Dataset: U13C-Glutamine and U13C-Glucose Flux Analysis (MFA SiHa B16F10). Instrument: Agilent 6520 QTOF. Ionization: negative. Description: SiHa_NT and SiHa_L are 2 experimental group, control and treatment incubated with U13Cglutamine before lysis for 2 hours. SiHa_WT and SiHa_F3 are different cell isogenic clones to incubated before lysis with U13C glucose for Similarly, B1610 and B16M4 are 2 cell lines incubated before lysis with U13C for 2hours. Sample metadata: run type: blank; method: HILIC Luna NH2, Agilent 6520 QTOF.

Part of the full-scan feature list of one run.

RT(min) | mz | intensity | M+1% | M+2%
27.28 | 440.121 | 1.5e3 | - | -
27.28 | 363.210 | 9.9e2 | - | -
27.28 | 525.305 | 9.4e2 | - | -
27.30 | 673.366 | 1.2e3 | - | -
27.30 | 608.380 | 1.1e3 | - | -
27.30 | 507.301 | 1.1e3 | - | -
27.30 | 466.281 | 9.6e2 | - | -
27.30 | 505.293 | 9.5e2 | - | -
27.32 | 623.367 | 1.1e3 | - | -
27.32 | 325.032 | 1.1e3 | - | -
27.32 | 535.322 | 1.0e3 | - | -
27.32 | 501.293 | 9.8e2 | - | -
27.33 | 444.970 | 1.6e3 | - | -
27.33 | 512.955 | 1.0e3 | - | -
27.33 | 297.035 | 1.0e3 | - | -
27.33 | 755.432 | 9.3e2 | - | -
27.33 | 239.064 | 9.2e2 | - | -
27.35 | 418.250 | 1.7e3 | - | -
27.35 | 279.165 | 1.5e3 | - | -
27.35 | 423.044 | 1.5e3 | - | -
27.35 | 347.212 | 9.2e2 | - | -
27.37 | 235.115 | 1.4e3 | - | -
27.37 | 377.194 | 1.2e3 | - | -
27.38 | 325.186 | 1.4e3 | - | -
27.38 | 347.110 | 1.3e3 | - | -
27.38 | 404.984 | 1.2e3 | - | -
27.38 | 175.961 | 9.5e2 | - | -
27.38 | 565.327 | 9.4e2 | - | -
27.38 | 332.003 | 9.3e2 | - | -
27.38 | 351.216 | 9.2e2 | - | -
27.40 | 313.992 | 1.4e3 | - | -
27.40 | 313.903 | 9.6e2 | - | -
27.42 | 216.017 | 1.4e3 | - | -
27.42 | 494.290 | 1.2e3 | - | -
27.42 | 483.307 | 1.2e3 | - | -
27.42 | 487.288 | 1.0e3 | - | -
27.42 | 340.982 | 9.8e2 | - | -
27.42 | 280.989 | 9.5e2 | - | -
27.42 | 363.205 | 9.2e2 | - | -
27.43 | 210.932 | 1.3e3 | - | -
27.43 | 431.239 | 1.2e3 | - | -
27.43 | 499.304 | 1.1e3 | - | -
27.43 | 273.015 | 9.3e2 | - | -
27.45 | 281.252 | 1.5e3 | - | -
27.45 | 462.279 | 1.4e3 | - | -
27.45 | 423.036 | 1.3e3 | - | -
27.45 | 617.359 | 1.1e3 | - | -
27.45 | 625.353 | 1.1e3 | - | -
27.45 | 608.371 | 1.0e3 | - | -
27.45 | 350.918 | 9.9e2 | - | -
27.45 | 494.297 | 9.4e2 | - | -
27.47 | 116.964 | 1.1e3 | - | -
27.47 | 375.008 | 1.1e3 | - | -
27.47 | 199.002 | 1.0e3 | - | -
27.47 | 417.876 | 9.2e2 | - | -
27.48 | 448.992 | 1.7e3 | - | -
27.48 | 270.945 | 1.5e3 | - | -
27.48 | 325.188 | 1.4e3 | - | -
27.50 | 319.894 | 1.8e3 | - | -
27.50 | 554.825 | 1.3e3 | - | -
27.50 | 288.917 | 1.0e3 | - | -
27.50 | 533.322 | 9.2e2 | - | -
27.52 | 334.149 | 1.5e3 | - | -
27.52 | 350.914 | 1.2e3 | - | -
27.52 | 430.251 | 1.1e3 | - | -
27.52 | 735.371 | 1.1e3 | - | -
27.52 | 382.908 | 1.0e3 | - | -
27.53 | 433.980 | 1.2e3 | - | -
27.53 | 475.043 | 1.0e3 | - | -
27.53 | 581.814 | 9.7e2 | - | -
27.53 | 759.769 | 9.2e2 | - | -
27.55 | 291.101 | 1.5e3 | - | -
27.55 | 375.011 | 1.0e3 | - | -
27.55 | 516.833 | 9.2e2 | - | -
27.57 | 168.969 | 1.7e3 | - | -
27.57 | 304.172 | 1.7e3 | - | -
27.57 | 329.232 | 1.2e3 | - | -
27.57 | 332.991 | 9.2e2 | - | -
27.58 | 317.897 | 1.7e3 | - | -
27.58 | 347.098 | 1.2e3 | - | -
27.58 | 320.165 | 1.1e3 | - | -
27.60 | 400.863 | 1.4e3 | - | -
27.60 | 595.800 | 1.1e3 | - | -
27.60 | 347.094 | 1.1e3 | - | -
27.60 | 494.284 | 9.5e2 | - | -
27.62 | 379.252 | 1.8e3 | - | -
27.62 | 361.120 | 1.2e3 | - | -
27.62 | 460.299 | 1.1e3 | - | -
27.62 | 438.900 | 1.1e3 | - | -
27.62 | 435.266 | 1.1e3 | - | -
27.62 | 474.281 | 9.8e2 | - | -
27.62 | 581.353 | 9.5e2 | - | -
27.63 | 489.296 | 1.6e3 | - | -
27.63 | 272.949 | 1.4e3 | - | -
27.63 | 519.107 | 1.1e3 | - | -
27.63 | 509.299 | 9.3e2 | - | -
27.65 | 705.994 | 1.4e3 | - | -
27.65 | 353.139 | 1.1e3 | - | -
27.65 | 604.070 | 1.0e3 | - | -
27.65 | 491.809 | 9.4e2 | - | -
27.65 | 700.388 | 9.2e2 | - | -
27.67 | 311.115 | 1.7e3 | - | -
27.67 | 210.935 | 1.4e3 | - | -
27.67 | 288.920 | 1.3e3 | - | -
27.67 | 235.111 | 1.3e3 | - | -
27.67 | 213.188 | 9.3e2 | - | -
27.68 | 438.967 | 1.2e3 | - | -
27.68 | 175.962 | 1.1e3 | - | -
27.68 | 387.955 | 1.1e3 | - | -
27.70 | 358.001 | 1.9e3 | - | -
27.70 | 404.234 | 1.6e3 | - | -
27.70 | 477.286 | 1.2e3 | - | -
27.70 | 880.022 | 1.2e3 | - | -
27.72 | 603.070 | 2.0e3 | - | -
27.72 | 176.899 | 1.8e3 | - | -
27.72 | 332.274 | 1.5e3 | - | -
27.72 | 449.286 | 1.5e3 | - | -
27.72 | 313.989 | 1.1e3 | - | -
27.72 | 175.958 | 9.1e2 | - | -
27.73 | 459.831 | 1.0e3 | - | -
27.75 | 267.151 | 1.7e3 | - | -
27.75 | 418.248 | 1.5e3 | - | -
27.75 | 216.015 | 1.3e3 | - | -
27.75 | 537.812 | 1.1e3 | - | -
27.75 | 416.960 | 1.1e3 | - | -
27.77 | 235.183 | 1.8e3 | - | -
27.77 | 360.124 | 1.7e3 | - | -
27.77 | 381.909 | 1.6e3 | - | -
27.77 | 116.931 | 1.5e3 | - | -
27.77 | 707.040 | 1.4e3 | - | -
27.77 | 570.099 | 1.3e3 | - | -
27.77 | 259.112 | 1.0e3 | - | -
27.78 | 451.165 | 1.8e3 | - | -
27.78 | 476.293 | 1.3e3 | - | -
27.78 | 483.313 | 1.1e3 | - | -
27.78 | 420.240 | 1.0e3 | - | -
27.78 | 293.113 | 1.0e3 | - | -
27.78 | 427.144 | 9.4e2 | - | -
27.78 | 430.973 | 9.3e2 | - | -
27.80 | 202.057 | 1.1e3 | - | -
27.80 | 175.165 | 1.1e3 | - | -
27.80 | 539.944 | 1.1e3 | - | -
27.80 | 546.103 | 1.0e3 | - | -
27.80 | 340.983 | 9.7e2 | - | -
27.80 | 595.798 | 9.4e2 | - | -
27.80 | 434.263 | 9.2e2 | - | -
27.82 | 587.108 | 1.9e3 | - | -
27.82 | 360.938 | 1.5e3 | - | -
27.82 | 270.945 | 1.5e3 | - | -
27.82 | 235.112 | 1.3e3 | - | -
27.82 | 446.266 | 1.3e3 | - | -
27.82 | 512.949 | 1.2e3 | - | -
27.82 | 445.148 | 1.0e3 | - | -
27.82 | 286.099 | 9.2e2 | - | -
27.83 | 334.146 | 1.9e3 | - | -
27.83 | 380.968 | 1.8e3 | - | -
27.83 | 320.888 | 1.4e3 | - | -
27.83 | 478.840 | 1.2e3 | - | -
27.83 | 438.900 | 1.1e3 | - | -
27.83 | 362.905 | 1.1e3 | - | -
27.83 | 375.010 | 1.1e3 | - | -
27.87 | 157.126 | 1.2e3 | - | -
27.87 | 290.062 | 1.1e3 | - | -
27.87 | 681.791 | 1.1e3 | - | -
27.87 | 521.847 | 1.1e3 | - | -
27.88 | 543.850 | 1.2e3 | - | -
27.90 | 357.998 | 2.0e3 | - | -
27.90 | 760.769 | 1.4e3 | - | -
27.90 | 276.934 | 1.2e3 | - | -
27.90 | 430.246 | 1.1e3 | - | -
27.90 | 512.955 | 1.0e3 | - | -
27.90 | 340.981 | 1.0e3 | - | -
27.90 | 296.075 | 9.2e2 | - | -
27.92 | 435.974 | 1.4e3 | - | -
27.92 | 404.983 | 1.0e3 | - | -
27.93 | 176.901 | 1.7e3 | - | -
27.93 | 261.130 | 1.6e3 | - | -
27.93 | 233.049 | 1.2e3 | - | -
27.93 | 372.965 | 1.1e3 | - | -
27.93 | 217.102 | 1.1e3 | - | -
27.95 | 475.302 | 1.9e3 | - | -
27.95 | 235.181 | 1.8e3 | - | -
27.95 | 494.953 | 1.6e3 | - | -
27.95 | 377.188 | 1.4e3 | - | -
27.95 | 235.116 | 1.1e3 | - | -
27.95 | 286.103 | 1.1e3 | - | -
27.95 | 227.203 | 1.1e3 | - | -
27.95 | 192.912 | 1.0e3 | - | -
27.95 | 597.823 | 9.8e2 | - | -
27.97 | 700.801 | 1.5e3 | - | -
27.97 | 313.991 | 1.1e3 | - | -
27.97 | 433.141 | 1.1e3 | - | -
27.97 | 329.236 | 1.1e3 | - | -
27.97 | 516.842 | 1.1e3 | - | -
27.97 | 483.307 | 1.0e3 | - | -
27.97 | 554.820 | 1.0e3 | - | -
27.97 | 305.214 | 9.9e2 | - | -
27.98 | 447.277 | 1.5e3 | - | -
27.98 | 276.107 | 1.0e3 | - | -
27.98 | 477.288 | 1.0e3 | - | -
28.00 | 655.796 | 1.1e3 | - | -
28.00 | 469.274 | 1.0e3 | - | -
28.02 | 437.974 | 1.6e3 | - | -
28.02 | 474.290 | 9.7e2 | - | -
28.03 | 291.102 | 1.5e3 | - | -
28.03 | 433.979 | 1.4e3 | - | -
28.03 | 330.912 | 1.2e3 | - | -
28.03 | 434.257 | 1.1e3 | - | -
28.03 | 390.312 | 1.0e3 | - | -
28.05 | 280.987 | 1.3e3 | - | -
28.05 | 422.864 | 1.2e3 | - | -
28.05 | 220.067 | 1.1e3 | - | -
28.05 | 443.870 | 9.7e2 | - | -
28.07 | 317.894 | 1.8e3 | - | -
28.07 | 382.905 | 1.2e3 | - | -
28.07 | 420.233 | 1.1e3 | - | -
28.07 | 446.257 | 1.0e3 | - | -
28.07 | 297.157 | 1.0e3 | - | -
28.07 | 520.930 | 1.0e3 | - | -
28.08 | 681.795 | 1.4e3 | - | -
28.08 | 209.071 | 1.3e3 | - | -
28.08 | 273.013 | 1.3e3 | - | -
28.08 | 491.303 | 1.2e3 | - | -
28.08 | 268.087 | 1.1e3 | - | -
28.08 | 313.248 | 1.1e3 | - | -
28.08 | 449.996 | 9.2e2 | - | -
28.08 | 545.851 | 9.2e2 | - | -
28.10 | 475.297 | 1.7e3 | - | -
28.10 | 362.902 | 1.3e3 | - | -
28.10 | 515.157 | 1.1e3 | - | -
28.10 | 581.818 | 9.3e2 | - | -
28.12 | 205.161 | 2.0e3 | - | -
28.12 | 481.176 | 1.6e3 | - | -
28.12 | 604.815 | 1.3e3 | 52 | -
28.12 | 375.005 | 1.2e3 | - | -
28.15 | 544.849 | 1.6e3 | - | -
28.15 | 377.188 | 1.5e3 | - | -
28.15 | 276.101 | 1.0e3 | - | -
28.17 | 263.103 | 1.6e3 | - | -
28.17 | 168.965 | 1.4e3 | - | -
28.17 | 597.826 | 9.7e2 | - | -
28.18 | 539.146 | 1.4e3 | - | -
28.18 | 623.825 | 1.2e3 | - | -
28.18 | 433.282 | 1.1e3 | - | -
28.18 | 595.822 | 9.4e2 | - | -
28.18 | 459.975 | 9.2e2 | - | -
28.18 | 350.862 | 9.1e2 | - | -
28.20 | 512.950 | 1.3e3 | - | -
28.20 | 198.956 | 1.1e3 | - | -
28.20 | 286.049 | 9.8e2 | - | -
28.20 | 484.882 | 9.6e2 | - | -
28.22 | 462.966 | 1.0e3 | - | -
28.23 | 261.129 | 1.7e3 | - | -
28.23 | 466.128 | 9.9e2 | - | -
28.25 | 176.899 | 2.0e3 | - | -
28.25 | 390.308 | 1.6e3 | - | -
28.25 | 362.906 | 1.1e3 | - | -
28.25 | 515.151 | 1.0e3 | - | -
28.25 | 495.302 | 1.0e3 | - | -
28.25 | 431.228 | 9.5e2 | - | -
28.25 | 516.844 | 9.3e2 | - | -
28.25 | 371.007 | 9.3e2 | - | -
28.25 | 701.804 | 9.2e2 | - | -
28.27 | 286.105 | 1.1e3 | - | -
28.27 | 553.193 | 1.1e3 | - | -
28.27 | 997.015 | 1.0e3 | - | -
28.27 | 495.943 | 9.2e2 | - | -
28.28 | 390.313 | 1.8e3 | - | -
28.28 | 235.185 | 1.7e3 | - | -
28.28 | 435.974 | 1.6e3 | - | -
28.30 | 543.853 | 1.4e3 | - | -
28.30 | 297.155 | 1.1e3 | - | -
28.30 | 290.064 | 1.1e3 | - | -
28.30 | 273.008 | 9.8e2 | - | -
28.32 | 425.365 | 1.8e3 | - | -
28.32 | 380.971 | 1.4e3 | - | -
28.33 | 465.148 | 1.9e3 | - | -
28.33 | 613.342 | 1.2e3 | - | -
28.33 | 438.965 | 9.8e2 | - | -
28.33 | 420.234 | 9.7e2 | - | -
28.35 | 806.990 | 1.3e3 | - | -
28.35 | 300.971 | 1.1e3 | - | -
28.35 | 541.162 | 1.0e3 | - | -
28.37 | 345.013 | 2.0e3 | - | -
28.37 | 586.347 | 1.6e3 | - | -
28.37 | 583.322 | 1.6e3 | - | -
28.37 | 418.241 | 1.1e3 | - | -
28.37 | 389.020 | 9.8e2 | - | -
28.37 | 657.791 | 9.5e2 | - | -
28.37 | 657.367 | 9.5e2 | - | -
28.37 | 438.897 | 9.3e2 | - | -
28.38 | 439.380 | 1.2e3 | - | -
28.38 | 683.791 | 1.2e3 | - | -
28.38 | 276.929 | 1.1e3 | - | -
28.40 | 235.182 | 1.4e3 | - | -
28.40 | 997.007 | 1.1e3 | - | -
28.40 | 461.281 | 1.0e3 | - | -
28.40 | 397.044 | 1.0e3 | - | -
28.42 | 354.858 | 1.5e3 | - | -
28.42 | 583.330 | 1.5e3 | - | -
28.42 | 291.105 | 1.5e3 | - | -
28.42 | 288.915 | 1.3e3 | - | -
28.42 | 249.032 | 1.0e3 | - | -
28.42 | 584.331 | 9.2e2 | - | -
28.43 | 273.885 | 1.2e3 | - | -
28.43 | 175.164 | 1.1e3 | - | -
28.43 | 273.012 | 9.1e2 | - | -
28.45 | 637.208 | 1.4e3 | - | -
28.45 | 475.298 | 1.3e3 | - | -
28.45 | 624.825 | 9.9e2 | - | -
28.45 | 304.169 | 9.4e2 | - | -
28.47 | 358.995 | 1.4e3 | - | -
28.47 | 380.970 | 1.4e3 | - | -
28.47 | 478.842 | 1.2e3 | - | -
28.47 | 462.972 | 1.1e3 | - | -
28.47 | 459.301 | 9.9e2 | - | -
28.47 | 217.103 | 9.6e2 | - | -
28.47 | 254.024 | 9.4e2 | - | -
28.48 | 362.905 | 1.2e3 | - | -
28.48 | 516.852 | 1.2e3 | - | -
28.48 | 539.950 | 1.2e3 | - | -
28.48 | 470.232 | 9.9e2 | - | -
28.48 | 519.319 | 9.5e2 | - | -
28.50 | 233.049 | 1.1e3 | - | -
28.50 | 120.036 | 9.3e2 | - | -
28.52 | 621.828 | 1.5e3 | - | -
28.52 | 461.974 | 1.1e3 | - | -
28.52 | 474.281 | 9.4e2 | - | -
28.53 | 291.101 | 1.4e3 | - | -
28.53 | 437.973 | 1.3e3 | - | -
28.53 | 293.178 | 1.2e3 | - | -
28.53 | 520.933 | 1.0e3 | - | -
28.53 | 420.232 | 9.7e2 | - | -
28.53 | 280.986 | 9.4e2 | - | -
28.55 | 360.937 | 1.6e3 | - | -
28.55 | 286.102 | 1.3e3 | - | -
28.55 | 547.193 | 1.2e3 | - | -
28.55 | 350.910 | 1.1e3 | - | -
28.55 | 476.294 | 1.0e3 | - | -
28.57 | 297.031 | 1.6e3 | - | -
28.57 | 369.242 | 1.4e3 | - | -
28.57 | 553.192 | 1.4e3 | - | -
28.57 | 313.254 | 1.4e3 | - | -
28.57 | 380.975 | 1.3e3 | - | -
28.57 | 350.915 | 1.1e3 | - | -
28.57 | 418.246 | 9.9e2 | - | -
28.58 | 255.236 | 2.1e3 | - | -
28.58 | 489.295 | 1.3e3 | - | -
28.58 | 521.853 | 1.0e3 | - | -
28.60 | 411.243 | 1.3e3 | - | -
28.60 | 330.294 | 1.2e3 | - | -
28.60 | 433.272 | 1.2e3 | - | -
28.60 | 447.267 | 1.1e3 | - | -
28.60 | 633.153 | 1.0e3 | - | -
28.60 | 581.814 | 9.8e2 | - | -
28.60 | 657.795 | 9.4e2 | - | -
28.62 | 553.197 | 1.4e3 | - | -
28.62 | 431.226 | 1.0e3 | - | -
28.62 | 477.284 | 9.8e2 | - | -
28.62 | 269.217 | 9.6e2 | - | -
28.62 | 225.074 | 9.5e2 | - | -
28.62 | 459.831 | 9.3e2 | - | -
28.63 | 469.233 | 1.8e3 | - | -
28.63 | 368.246 | 9.2e2 | - | -
28.65 | 267.149 | 1.8e3 | - | -
28.65 | 277.124 | 1.5e3 | - | -
28.65 | 447.258 | 9.9e2 | - | -
28.67 | 214.914 | 2.0e3 | - | -
28.67 | 502.834 | 1.5e3 | - | -
28.67 | 157.125 | 1.2e3 | - | -
28.68 | 319.890 | 1.5e3 | - | -
28.68 | 763.175 | 1.4e3 | - | -
28.68 | 441.126 | 1.2e3 | - | -
28.68 | 288.916 | 1.1e3 | - | -
28.68 | 404.229 | 1.0e3 | - | -
28.68 | 284.269 | 9.4e2 | - | -
28.70 | 453.396 | 1.8e3 | - | -
28.70 | 380.969 | 1.6e3 | - | -
28.70 | 375.006 | 1.3e3 | - | -
28.70 | 541.321 | 1.2e3 | - | -
28.70 | 353.137 | 9.8e2 | - | -
28.70 | 368.364 | 9.3e2 | - | -
28.72 | 465.145 | 1.9e3 | - | -
28.72 | 276.881 | 1.1e3 | - | -
28.72 | 192.911 | 1.1e3 | - | -
28.72 | 438.904 | 9.6e2 | - | -
28.73 | 407.265 | 1.6e3 | - | -
28.73 | 627.359 | 1.4e3 | - | -
28.73 | 362.900 | 1.2e3 | - | -
28.73 | 272.105 | 1.1e3 | - | -
28.73 | 325.031 | 1.0e3 | - | -
28.73 | 446.261 | 9.6e2 | - | -
28.75 | 330.289 | 1.1e3 | - | -
28.75 | 404.982 | 9.6e2 | - | -
28.80 | 349.077 | 1.1e3 | - | -
28.80 | 381.910 | 1.1e3 | - | -
28.80 | 719.199 | 9.7e2 | 65 | -
28.82 | 494.947 | 1.8e3 | - | -
28.82 | 983.002 | 1.3e3 | - | -
28.82 | 155.062 | 1.2e3 | - | -
